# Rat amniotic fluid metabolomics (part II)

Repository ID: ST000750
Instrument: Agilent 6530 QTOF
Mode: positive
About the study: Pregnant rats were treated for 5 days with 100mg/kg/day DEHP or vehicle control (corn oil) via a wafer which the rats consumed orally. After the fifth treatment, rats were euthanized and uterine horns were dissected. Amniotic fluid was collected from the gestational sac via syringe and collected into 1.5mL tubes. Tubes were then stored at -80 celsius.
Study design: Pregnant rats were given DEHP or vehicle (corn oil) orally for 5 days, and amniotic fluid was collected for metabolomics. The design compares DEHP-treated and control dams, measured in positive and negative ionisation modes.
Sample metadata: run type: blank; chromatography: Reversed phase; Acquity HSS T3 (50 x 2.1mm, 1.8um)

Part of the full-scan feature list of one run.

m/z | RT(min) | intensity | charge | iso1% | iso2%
125.987 | 0.49 | 1.4e6 | 1 | 4 | 1
167.013 | 0.49 | 1.2e5 | 1 | 6 | -
255.945 | 0.49 | 6.2e4 | 1 | 7 | -
129.980 | 0.49 | 2.9e4 | - | - | -
110.009 | 0.50 | 1.3e6 | 1 | 16 | 14
151.035 | 0.50 | 6.1e5 | 1 | 18 | 14
84.960 | 0.50 | 4.5e5 | 1 | 1 | 1
239.967 | 0.50 | 2.1e5 | 1 | 19 | 16
198.941 | 0.50 | 1.7e5 | 1 | 15 | 16
344.877 | 0.50 | 2.9e4 | - | - | -
223.990 | 0.51 | 2.0e5 | - | - | -
214.918 | 0.51 | 1.7e5 | 1 | 4 | -
225.988 | 0.51 | 6.1e4 | 1 | 18 | 7
224.991 | 0.51 | 5.9e4 | - | - | -
328.899 | 0.51 | 4.1e4 | 1 | 20 | 19
182.963 | 0.51 | 3.6e4 | - | - | -
265.016 | 0.51 | 3.2e4 | - | - | -
147.113 | 0.52 | 3.2e4 | - | - | -
152.947 | 0.53 | 2.9e4 | - | - | -
288.922 | 0.54 | 5.2e4 | - | - | -
272.945 | 0.54 | 3.0e4 | - | - | -
424.897 | 0.54 | 3.0e4 | - | - | -
226.951 | 0.55 | 2.2e5 | - | - | -
90.976 | 0.55 | 1.3e5 | - | - | -
242.925 | 0.55 | 8.8e4 | - | - | -
158.964 | 0.55 | 8.0e4 | - | - | -
216.922 | 0.56 | 6.6e4 | - | - | -
61.023 | 0.62 | 5.8e5 | 1 | 2 | -
114.046 | 0.62 | 7.8e4 | 1 | 7 | -
121.051 | 0.62 | 6.6e4 | - | - | -
136.027 | 0.62 | 5.3e4 | - | - | -
279.169 | 0.62 | 3.8e4 | - | - | -
151.122 | 0.62 | 3.5e4 | - | - | -
152.001 | 0.62 | 3.4e4 | - | - | -
76.058 | 0.62 | 3.0e4 | - | - | -
146.096 | 0.64 | 5.1e4 | - | - | -
129.045 | 0.64 | 3.6e4 | - | - | -
132.056 | 0.65 | 1.7e5 | 1 | 6 | -
138.033 | 0.65 | 6.5e4 | - | - | -
331.052 | 0.71 | 2.2e5 | 1 | 12 | 9
